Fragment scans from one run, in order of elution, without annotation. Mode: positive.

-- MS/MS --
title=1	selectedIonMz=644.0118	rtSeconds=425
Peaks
126.004 <11>
262.237 <14>
264.254 <100>
265.253 <8>
280.251 <27>
281.252 <21>
325.203 <55>
326.206 <28>
327.216 <10>
339.184 <17>
341.203 <22>
342.202 <15>
500.473 <31>
501.495 <17>
502.496 <84>
503.497 <33>
518.487 <39>
519.493 <11>
520.505 <85>
521.509 <51>
522.518 <12>
640.545 <12>

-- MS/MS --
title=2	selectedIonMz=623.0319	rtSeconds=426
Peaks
289.931 <6>
290.914 <4>
291.926 <4>
331.944 <10>
351.951 <7>
353.947 <4>
373.957 <3>
393.964 <18>
395.959 <4>
413.970 <12>
415.966 <13>
455.983 <16>
457.979 <5>
475.990 <19>
477.985 <34>
540.004 <84>
541.006 <10>
558.015 <29>
623.032 <100>

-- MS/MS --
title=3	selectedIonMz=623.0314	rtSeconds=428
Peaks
269.923 <4>
289.930 <5>
290.914 <4>
331.944 <10>
351.951 <7>
353.947 <4>
393.963 <19>
395.960 <4>
413.971 <12>
415.966 <11>
455.983 <16>
457.978 <5>
475.990 <18>
477.986 <31>
478.983 <4>
540.004 <84>
541.007 <9>
558.015 <28>
623.031 <100>

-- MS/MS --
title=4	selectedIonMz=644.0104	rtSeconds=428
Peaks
126.005 <4>
264.253 <19>
280.252 <10>
281.254 <5>
325.201 <18>
341.193 <7>
342.206 <7>
497.192 <6>
500.477 <13>
501.484 <10>
502.494 <49>
503.497 <19>
504.509 <5>
518.495 <28>
519.493 <17>
520.504 <100>
521.510 <42>
522.521 <8>
627.515 <5>
628.514 <5>
641.426 <6>
644.011 <16>

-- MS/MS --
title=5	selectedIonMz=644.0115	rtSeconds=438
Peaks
81.037 <5>
95.054 <7>
126.005 <4>
256.246 <4>
262.238 <20>
264.255 <51>
280.253 <32>
325.201 <11>
327.218 <7>
500.480 <26>
501.487 <10>
502.495 <87>
503.496 <32>
504.512 <7>
518.488 <32>
519.496 <10>
520.506 <100>
521.508 <30>
522.521 <11>
640.551 <7>
641.411 <7>
641.571 <5>

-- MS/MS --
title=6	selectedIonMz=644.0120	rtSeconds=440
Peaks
97.069 <7>
121.073 <7>
126.004 <9>
262.239 <21>
264.254 <81>
265.258 <25>
280.251 <49>
281.250 <9>
325.202 <23>
326.217 <8>
341.199 <8>
500.480 <29>
501.477 <16>
502.495 <99>
503.496 <24>
518.486 <40>
519.492 <13>
520.507 <100>
521.511 <31>
522.515 <19>
627.517 <7>
644.009 <9>

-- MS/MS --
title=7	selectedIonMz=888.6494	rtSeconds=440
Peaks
86.062 <6>
104.077 <52>
166.042 <7>
184.055 <12>
226.936 <4>
368.042 <15>
482.353 <24>
483.363 <11>
502.497 <12>
510.387 <40>
511.392 <12>
518.487 <11>
519.494 <6>
520.511 <25>
521.512 <8>
544.318 <7>
545.310 <6>
572.350 <6>
701.621 <6>
870.636 <13>
871.658 <5>
888.653 <100>

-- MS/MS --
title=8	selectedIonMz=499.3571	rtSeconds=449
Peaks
128.929 <2>
210.141 <2>
262.237 <3>
343.185 <3>
353.199 <2>
367.305 <4>
497.358 <5>
499.357 <100>

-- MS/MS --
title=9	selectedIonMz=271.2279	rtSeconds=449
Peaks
93.038 <44>
105.040 <48>
107.056 <64>
109.072 <40>
119.058 <100>
121.073 <42>
131.059 <37>
133.075 <75>
135.091 <38>
145.077 <49>
147.092 <73>
149.108 <41>
159.094 <54>
161.109 <69>
163.125 <53>
173.111 <50>
175.127 <43>
187.127 <52>
189.143 <38>
201.144 <42>
215.161 <73>
271.228 <82>

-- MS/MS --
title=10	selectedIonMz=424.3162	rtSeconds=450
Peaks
109.019 <7>
136.050 <11>
150.064 <8>
165.088 <4>
178.097 <4>
307.186 <9>
325.196 <6>
357.187 <4>
358.299 <6>
360.314 <19>
361.325 <4>
367.181 <9>
409.290 <6>
422.312 <4>
424.317 <100>

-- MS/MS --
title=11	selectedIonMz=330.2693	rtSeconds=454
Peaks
93.039 <52>
95.054 <40>
105.040 <71>
107.055 <88>
109.072 <100>
119.057 <70>
121.073 <68>
123.090 <48>
131.059 <29>
133.074 <64>
135.091 <62>
147.093 <96>
149.108 <59>
159.094 <36>
161.109 <59>
163.126 <53>
173.110 <28>
175.128 <62>
215.161 <37>
271.227 <65>
288.255 <56>
330.267 <79>

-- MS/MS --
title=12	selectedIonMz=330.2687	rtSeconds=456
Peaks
81.036 <43>
93.038 <59>
95.054 <62>
105.040 <71>
107.056 <95>
109.072 <100>
119.057 <80>
121.073 <75>
133.075 <55>
135.091 <80>
145.076 <32>
147.092 <92>
149.108 <52>
159.093 <54>
161.109 <59>
173.111 <38>
175.126 <53>
201.145 <35>
215.161 <69>
271.228 <47>
288.256 <54>
330.268 <68>

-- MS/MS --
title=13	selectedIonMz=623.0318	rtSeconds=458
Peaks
269.923 <4>
289.931 <5>
331.943 <9>
351.952 <7>
353.947 <4>
393.963 <19>
413.970 <12>
415.967 <11>
455.982 <15>
457.979 <5>
475.990 <17>
477.985 <31>
478.981 <4>
540.004 <82>
541.007 <10>
558.015 <28>
623.032 <100>

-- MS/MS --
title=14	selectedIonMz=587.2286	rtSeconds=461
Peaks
455.217 <3>
456.222 <2>
475.990 <4>
481.196 <3>
482.207 <5>
483.215 <7>
484.221 <6>
485.224 <3>
488.209 <2>
499.214 <2>
500.216 <3>
511.210 <12>
512.209 <6>
513.221 <4>
527.202 <7>
528.203 <4>
543.236 <13>
544.237 <4>
545.263 <2>
558.012 <21>
559.019 <3>
587.226 <100>

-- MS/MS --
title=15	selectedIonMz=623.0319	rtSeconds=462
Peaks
289.931 <5>
331.944 <9>
351.951 <5>
353.947 <3>
393.964 <17>
413.970 <11>
415.966 <11>
455.982 <15>
457.980 <5>
475.990 <18>
477.985 <29>
478.983 <3>
540.004 <80>
541.006 <9>
558.015 <26>
623.031 <100>

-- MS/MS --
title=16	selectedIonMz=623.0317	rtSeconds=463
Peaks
269.923 <3>
289.930 <6>
290.914 <3>
331.944 <8>
351.951 <7>
353.947 <4>
393.964 <17>
413.971 <11>
415.967 <11>
455.982 <16>
457.979 <4>
475.990 <18>
477.986 <32>
478.985 <3>
540.004 <81>
541.006 <9>
558.015 <26>
623.032 <100>

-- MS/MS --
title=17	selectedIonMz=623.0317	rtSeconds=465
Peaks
269.923 <4>
289.930 <5>
291.926 <4>
331.944 <10>
333.940 <4>
351.951 <7>
353.946 <4>
373.956 <3>
393.964 <19>
395.960 <4>
413.970 <12>
415.966 <11>
455.983 <17>
457.979 <6>
475.989 <19>
477.986 <35>
478.983 <5>
540.004 <87>
541.007 <10>
558.015 <28>
559.018 <4>
623.032 <100>

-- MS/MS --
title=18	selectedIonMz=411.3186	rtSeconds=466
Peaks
145.077 <7>
147.055 <9>
147.093 <6>
173.074 <100>
174.077 <15>
175.089 <25>
191.087 <73>
192.089 <9>
199.095 <6>
213.107 <16>
393.305 <14>
394.306 <6>

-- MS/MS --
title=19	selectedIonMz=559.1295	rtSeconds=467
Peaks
158.941 <1>
203.123 <1>
223.048 <1>
357.061 <1>
559.130 <100>

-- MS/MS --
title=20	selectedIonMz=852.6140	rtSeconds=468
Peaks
71.051 <6>
99.086 <4>
106.020 <3>
113.104 <7>
127.121 <5>
147.056 <3>
169.172 <9>
184.053 <14>
200.935 <3>
309.307 <3>
407.281 <5>
425.293 <5>
426.303 <6>
428.312 <12>
665.590 <11>
666.595 <3>
667.604 <100>
668.606 <50>
669.611 <8>
849.598 <6>
850.623 <4>

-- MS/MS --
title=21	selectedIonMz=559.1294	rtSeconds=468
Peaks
300.049 <1>
301.046 <1>
556.353 <2>
557.357 <1>
559.130 <100>

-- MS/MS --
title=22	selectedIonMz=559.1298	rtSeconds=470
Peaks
216.852 <2>
299.053 <2>
518.502 <2>
556.356 <12>
557.361 <3>
559.130 <100>

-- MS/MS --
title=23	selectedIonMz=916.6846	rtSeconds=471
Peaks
86.068 <6>
104.078 <41>
105.079 <9>
184.052 <23>
282.056 <3>
368.047 <5>
493.377 <4>
510.386 <60>
511.394 <11>
512.391 <4>
548.537 <5>
549.545 <7>
572.346 <8>
587.557 <3>
898.667 <14>
916.683 <100>

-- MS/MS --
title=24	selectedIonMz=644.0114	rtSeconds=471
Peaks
111.088 <7>
121.071 <7>
149.108 <7>
262.239 <33>
264.257 <56>
265.258 <8>
280.253 <31>
281.255 <7>
325.200 <11>
343.217 <7>
500.476 <40>
501.481 <20>
502.496 <64>
503.499 <19>
518.489 <36>
519.500 <19>
520.506 <100>
521.510 <20>
522.523 <32>
627.516 <8>
641.428 <7>
644.011 <16>

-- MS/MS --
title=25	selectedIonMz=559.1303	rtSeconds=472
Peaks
90.943 <4>
200.865 <5>
311.288 <6>
556.350 <27>
557.359 <4>
559.128 <100>

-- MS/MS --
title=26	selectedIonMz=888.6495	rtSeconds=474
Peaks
104.077 <38>
105.079 <4>
184.052 <15>
185.054 <7>
280.251 <8>
350.033 <4>
368.045 <10>
482.354 <38>
483.365 <7>
502.502 <5>
510.389 <24>
511.393 <7>
518.495 <5>
520.511 <28>
521.503 <12>
544.296 <4>
701.608 <7>
870.619 <4>
870.657 <5>
871.640 <4>
886.639 <9>
888.648 <100>

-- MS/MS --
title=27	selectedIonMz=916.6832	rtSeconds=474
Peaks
104.076 <53>
133.038 <4>
184.054 <37>
185.058 <5>
200.934 <4>
368.042 <4>
492.380 <4>
510.392 <61>
511.391 <17>
512.401 <5>
548.544 <12>
549.550 <9>
550.551 <4>
572.351 <9>
573.353 <7>
898.665 <9>
899.672 <4>
916.682 <100>

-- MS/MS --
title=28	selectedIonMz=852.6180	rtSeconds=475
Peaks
85.068 <7>
99.088 <4>
141.138 <5>
155.154 <3>
172.999 <4>
183.189 <4>
184.052 <18>
425.293 <5>
428.305 <5>
512.329 <4>
665.578 <4>
665.620 <3>
667.602 <100>
668.607 <54>
669.613 <19>
849.599 <3>

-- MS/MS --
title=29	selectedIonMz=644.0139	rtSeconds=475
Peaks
95.054 <9>
119.058 <8>
262.240 <25>
263.240 <8>
264.255 <35>
265.258 <7>
280.250 <21>
325.202 <9>
341.206 <8>
500.478 <34>
501.480 <16>
502.495 <84>
503.497 <21>
518.489 <64>
519.496 <22>
520.505 <100>
521.510 <43>
522.523 <38>
523.527 <9>
627.525 <16>
641.431 <8>
641.934 <8>

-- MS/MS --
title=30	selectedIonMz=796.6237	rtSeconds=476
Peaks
184.053 <100>
185.056 <10>
186.058 <5>
796.622 <21>

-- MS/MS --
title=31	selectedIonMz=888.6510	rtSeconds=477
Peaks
85.070 <6>
104.078 <25>
105.084 <4>
129.067 <4>
184.055 <19>
280.254 <4>
350.031 <4>
368.049 <10>
482.356 <33>
483.357 <11>
502.496 <11>
510.388 <17>
511.391 <8>
520.506 <23>
544.313 <5>
573.350 <5>
701.610 <10>
702.611 <5>
870.636 <11>
871.643 <6>
886.657 <4>
888.652 <100>

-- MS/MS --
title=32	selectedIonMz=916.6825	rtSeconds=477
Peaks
104.077 <46>
154.986 <4>
184.052 <22>
264.251 <3>
368.041 <6>
433.300 <5>
492.377 <3>
510.388 <58>
511.393 <12>
512.404 <7>
548.530 <13>
572.345 <11>
587.538 <3>
898.591 <3>
898.657 <7>
899.667 <7>
914.677 <4>
916.681 <100>

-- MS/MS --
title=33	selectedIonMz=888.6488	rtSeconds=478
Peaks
104.077 <61>
184.051 <18>
350.024 <6>
368.042 <9>
464.351 <9>
482.354 <30>
483.353 <8>
502.489 <7>
510.392 <25>
511.408 <5>
520.505 <16>
521.510 <7>
522.512 <6>
544.311 <5>
572.350 <12>
591.361 <6>
701.606 <4>
818.592 <4>
870.641 <12>
871.645 <7>
886.624 <6>
888.652 <100>

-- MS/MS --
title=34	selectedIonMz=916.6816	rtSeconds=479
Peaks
86.061 <3>
104.077 <47>
105.078 <4>
184.052 <14>
350.022 <4>
368.040 <4>
433.306 <5>
439.231 <4>
492.377 <5>
510.387 <42>
511.395 <14>
512.408 <5>
530.533 <5>
531.524 <6>
548.528 <14>
549.548 <7>
572.355 <6>
590.365 <5>
898.673 <10>
899.660 <4>
914.638 <6>
916.682 <100>

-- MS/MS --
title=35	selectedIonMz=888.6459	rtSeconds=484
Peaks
104.077 <34>
184.053 <29>
309.303 <4>
368.038 <7>
397.230 <5>
433.304 <4>
464.348 <4>
482.355 <22>
483.357 <6>
502.495 <8>
510.390 <23>
511.392 <8>
518.495 <5>
520.503 <14>
521.519 <5>
541.360 <7>
701.615 <5>
702.615 <4>
870.646 <7>
871.640 <5>
886.650 <5>
888.653 <100>

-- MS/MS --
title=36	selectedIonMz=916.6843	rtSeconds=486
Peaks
104.077 <37>
105.080 <3>
184.052 <25>
185.055 <4>
200.934 <3>
403.252 <9>
492.377 <4>
510.390 <48>
511.390 <17>
512.406 <3>
530.530 <3>
531.533 <4>
532.536 <4>
541.363 <5>
548.537 <5>
549.544 <3>
559.139 <3>
572.344 <8>
801.582 <2>
898.673 <10>
899.688 <7>
916.680 <100>

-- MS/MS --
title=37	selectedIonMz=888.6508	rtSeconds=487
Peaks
104.076 <38>
184.054 <32>
368.044 <5>
464.343 <4>
482.357 <39>
483.366 <8>
493.380 <4>
502.491 <6>
510.390 <24>
511.395 <7>
518.491 <4>
520.504 <21>
521.508 <9>
541.356 <5>
544.320 <7>
572.344 <7>
587.552 <6>
701.603 <9>
702.620 <7>
870.652 <5>
886.621 <5>
888.650 <100>

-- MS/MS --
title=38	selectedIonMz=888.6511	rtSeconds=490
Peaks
104.077 <41>
184.051 <27>
230.872 <4>
264.247 <4>
417.338 <4>
464.348 <6>
482.357 <43>
483.358 <7>
492.407 <4>
502.497 <5>
510.387 <29>
511.393 <6>
520.509 <20>
544.317 <5>
701.610 <15>
702.615 <6>
870.646 <11>
871.579 <4>
871.667 <6>
886.623 <4>
886.667 <4>
888.647 <100>

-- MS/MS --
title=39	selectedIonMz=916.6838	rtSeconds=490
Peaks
104.078 <29>
184.052 <30>
333.231 <3>
427.200 <3>
451.297 <3>
492.381 <4>
510.389 <34>
511.386 <13>
512.399 <3>
530.528 <3>
548.530 <7>
549.533 <6>
572.346 <4>
827.556 <3>
898.669 <8>
899.678 <9>
916.685 <100>

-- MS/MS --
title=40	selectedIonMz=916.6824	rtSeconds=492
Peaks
104.078 <35>
184.056 <11>
185.052 <4>
368.052 <3>
492.381 <6>
510.388 <48>
511.394 <16>
512.399 <4>
530.524 <7>
546.518 <4>
548.541 <9>
572.313 <3>
898.654 <15>
899.674 <5>
913.733 <4>
916.683 <100>

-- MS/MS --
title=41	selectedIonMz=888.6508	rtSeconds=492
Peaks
95.054 <5>
104.076 <54>
105.083 <6>
184.053 <15>
350.034 <5>
368.046 <11>
464.344 <6>
482.356 <31>
483.358 <7>
503.500 <8>
510.389 <52>
511.392 <11>
520.504 <19>
521.513 <6>
544.316 <7>
701.606 <13>
703.617 <6>
870.633 <15>
871.644 <6>
872.645 <8>
886.630 <8>
888.650 <100>

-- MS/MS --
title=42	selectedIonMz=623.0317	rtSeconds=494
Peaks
269.923 <4>
289.931 <5>
290.915 <4>
331.943 <9>
351.951 <7>
353.946 <4>
393.964 <17>
395.961 <4>
413.971 <12>
415.967 <12>
455.983 <16>
457.978 <6>
475.990 <18>
477.985 <30>
478.982 <4>
540.004 <82>
541.007 <10>
558.015 <28>
623.032 <100>

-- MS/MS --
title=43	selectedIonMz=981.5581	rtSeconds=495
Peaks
446.909 <2>
679.313 <5>
680.337 <6>
705.362 <2>
981.563 <100>

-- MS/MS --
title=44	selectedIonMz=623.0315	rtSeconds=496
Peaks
269.923 <7>
287.935 <7>
289.931 <11>
290.914 <6>
329.947 <7>
331.944 <18>
351.950 <13>
353.945 <7>
373.955 <6>
393.964 <34>
395.960 <7>
413.971 <21>
415.966 <18>
455.983 <26>
457.978 <10>
475.989 <30>
477.985 <42>
478.986 <5>
540.004 <100>
541.008 <10>
558.015 <38>
623.032 <45>

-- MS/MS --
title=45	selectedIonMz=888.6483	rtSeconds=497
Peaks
99.086 <5>
104.077 <40>
154.994 <4>
184.052 <48>
185.061 <4>
368.040 <4>
482.357 <16>
484.364 <5>
510.391 <25>
511.393 <12>
520.501 <11>
521.513 <5>
544.321 <4>
553.280 <7>
684.604 <5>
701.608 <15>
702.610 <6>
818.604 <4>
870.629 <6>
871.642 <4>
886.611 <5>
888.652 <100>

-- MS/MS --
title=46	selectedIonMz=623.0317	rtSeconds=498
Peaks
269.923 <4>
289.930 <6>
329.948 <4>
331.943 <10>
351.951 <7>
353.947 <4>
373.957 <4>
393.964 <19>
413.970 <12>
415.966 <12>
455.983 <17>
457.979 <5>
475.989 <19>
477.985 <33>
478.983 <4>
540.004 <85>
541.007 <10>
558.015 <28>
623.032 <100>

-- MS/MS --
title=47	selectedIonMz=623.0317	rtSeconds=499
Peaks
269.923 <4>
289.930 <6>
331.944 <10>
351.951 <6>
353.947 <4>
393.964 <17>
395.959 <4>
413.970 <11>
415.966 <11>
455.983 <15>
457.979 <6>
475.989 <18>
477.985 <31>
540.004 <83>
541.007 <10>
558.015 <27>
623.031 <100>

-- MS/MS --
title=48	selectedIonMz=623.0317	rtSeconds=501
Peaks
269.923 <3>
289.930 <6>
290.915 <3>
291.926 <3>
329.948 <4>
331.943 <9>
333.940 <4>
351.952 <8>
353.946 <4>
393.964 <19>
395.959 <4>
413.970 <12>
415.967 <12>
455.983 <17>
457.979 <5>
475.990 <20>
477.985 <32>
478.986 <4>
540.004 <88>
541.007 <10>
558.015 <30>
623.031 <100>

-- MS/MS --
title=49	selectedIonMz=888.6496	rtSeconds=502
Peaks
104.078 <41>
184.053 <17>
196.058 <6>
242.833 <5>
350.038 <5>
368.042 <10>
464.349 <5>
482.352 <21>
493.382 <5>
502.495 <7>
510.388 <34>
511.386 <11>
520.508 <19>
521.510 <7>
544.319 <5>
572.352 <4>
701.607 <14>
702.617 <10>
870.633 <6>
871.648 <6>
886.606 <9>
888.653 <100>

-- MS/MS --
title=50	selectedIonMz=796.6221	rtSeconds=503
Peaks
184.052 <100>
185.058 <4>
796.621 <10>

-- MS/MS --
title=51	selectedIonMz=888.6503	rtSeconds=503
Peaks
104.077 <41>
184.054 <22>
207.973 <5>
482.316 <6>
482.355 <29>
483.359 <9>
510.387 <35>
511.387 <7>
518.494 <6>
519.487 <7>
520.503 <13>
521.508 <6>
553.290 <5>
573.349 <6>
588.551 <5>
701.606 <10>
702.614 <10>
703.613 <6>
870.647 <13>
871.643 <6>
886.616 <8>
888.648 <100>

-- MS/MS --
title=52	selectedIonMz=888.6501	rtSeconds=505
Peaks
104.076 <33>
184.053 <26>
464.352 <4>
482.356 <20>
483.360 <5>
502.492 <6>
510.390 <22>
511.398 <7>
520.506 <14>
521.505 <8>
544.315 <6>
573.354 <4>
701.606 <17>
870.638 <9>
871.635 <8>
886.626 <9>
888.649 <100>

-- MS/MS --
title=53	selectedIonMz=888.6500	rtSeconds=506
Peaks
71.050 <5>
104.077 <46>
184.053 <24>
360.294 <5>
368.049 <5>
375.281 <9>
482.357 <18>
483.357 <9>
502.496 <9>
510.387 <20>
511.397 <8>
520.508 <24>
521.517 <6>
572.344 <5>
701.615 <23>
702.555 <5>
702.617 <5>
782.579 <4>
803.532 <5>
870.629 <13>
886.613 <5>
888.651 <100>

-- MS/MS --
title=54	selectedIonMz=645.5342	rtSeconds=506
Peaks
95.053 <13>
256.247 <15>
262.240 <36>
263.240 <9>
264.255 <50>
265.258 <19>
280.253 <39>
327.223 <10>
367.316 <11>
500.479 <56>
501.483 <24>
502.494 <68>
503.499 <26>
504.510 <14>
518.491 <61>
519.494 <19>
520.506 <87>
521.506 <31>
522.521 <100>
523.528 <40>
642.414 <11>
643.436 <17>

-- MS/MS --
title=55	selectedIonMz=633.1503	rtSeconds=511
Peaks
140.044 <1>
225.043 <2>
239.122 <1>
262.239 <3>
282.038 <1>
285.997 <1>
294.851 <1>
301.053 <1>
355.057 <2>
355.207 <1>
357.055 <2>
486.467 <3>
487.469 <4>
504.483 <1>
505.472 <3>
633.150 <100>

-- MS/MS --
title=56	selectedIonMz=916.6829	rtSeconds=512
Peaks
104.077 <55>
154.987 <10>
184.051 <39>
492.380 <5>
510.389 <63>
511.389 <18>
548.543 <11>
572.357 <7>
655.555 <5>
727.589 <6>
898.670 <9>
899.676 <6>
912.714 <5>
914.672 <10>
916.682 <100>

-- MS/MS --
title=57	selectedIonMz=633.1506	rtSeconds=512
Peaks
117.038 <1>
167.027 <1>
173.110 <1>
184.867 <1>
223.051 <1>
224.046 <1>
225.010 <1>
227.041 <1>
247.109 <1>
262.244 <1>
264.245 <1>
301.052 <1>
357.061 <1>
358.060 <1>
358.199 <1>
373.095 <1>
486.469 <1>
487.458 <1>
504.477 <1>
505.477 <2>
630.440 <1>
633.151 <100>

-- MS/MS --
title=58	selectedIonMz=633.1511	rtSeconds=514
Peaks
95.054 <4>
109.074 <2>
147.091 <2>
184.869 <7>
223.045 <2>
252.862 <3>
253.185 <2>
262.240 <3>
266.231 <2>
320.282 <2>
328.844 <2>
335.246 <2>
357.062 <3>
486.469 <3>
487.471 <4>
504.472 <3>
505.472 <3>
633.149 <100>

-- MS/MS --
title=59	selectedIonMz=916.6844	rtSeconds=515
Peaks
104.077 <26>
184.052 <14>
185.056 <4>
185.868 <4>
321.307 <4>
492.379 <5>
510.389 <39>
511.390 <11>
548.534 <7>
572.345 <4>
827.548 <4>
899.674 <4>
912.752 <4>
913.618 <5>
913.743 <4>
916.680 <100>

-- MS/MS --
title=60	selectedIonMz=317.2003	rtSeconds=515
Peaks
81.037 <38>
91.023 <47>
93.038 <43>
105.040 <100>
107.056 <68>
119.058 <77>
131.058 <49>
133.075 <62>
143.060 <49>
145.077 <73>
147.092 <58>
157.078 <39>
159.093 <65>
161.072 <83>
161.110 <37>
169.080 <45>
171.095 <44>
173.110 <57>
175.091 <37>
177.069 <39>
183.096 <43>
197.113 <44>

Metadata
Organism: Sarcophyton glaucum
MS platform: maXis
Sample: method: C18 reverse phase, ESI positive, maXis; extract: dichloromethane-methanol (1:1); material: soft coral, dried; setting: marine, 5-30 m depth
Data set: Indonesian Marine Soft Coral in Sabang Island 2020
